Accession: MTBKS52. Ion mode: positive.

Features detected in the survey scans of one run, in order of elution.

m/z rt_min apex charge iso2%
145.925 5.58 6.1e0 - -
110.017 5.59 1.6e1 - -
111.980 5.61 1.8e1 - -
185.989 5.63 2.0e1 - -
112.017 5.65 3.1e1 - -
551.139 5.66 3.7e1 - -
201.008 5.67 2.5e1 - -
129.953 5.67 5.5e0 - -
451.145 5.68 2.9e1 - -
154.999 5.68 2.8e1 - -
149.951 5.70 9.1e0 - -
515.250 5.71 4.0e1 - -
1157.261 5.71 1.3e1 - -
712.209 5.71 6.1e0 - -
115.970 5.72 1.6e1 - -
582.374 5.72 7.1e0 - -
331.090 5.72 1.6e1 - -
143.964 5.72 1.3e1 - -
145.937 5.73 1.2e1 - -
241.891 5.74 9.1e0 - -
771.191 5.75 1.1e1 - -
331.076 5.76 2.1e1 - -
114.973 5.76 9.1e0 - -
201.013 5.78 2.9e1 - -
741.217 5.78 1.1e1 - -
137.993 5.78 5.1e0 - -
493.143 5.79 1.3e1 - -
171.995 5.79 1.1e1 - -
112.956 5.79 8.1e0 - -
169.981 5.81 1.6e1 - -
111.520 5.81 8.8e0 - -
201.010 5.82 2.8e1 - -
115.967 5.82 2.0e1 - -
111.984 5.82 1.8e1 - -
177.053 5.82 8.9e0 - -
155.003 5.83 3.7e1 - -
142.969 5.83 8.1e0 - -
112.960 5.85 1.1e1 - -
110.019 5.86 1.8e1 - -
184.985 5.86 1.0e1 - -
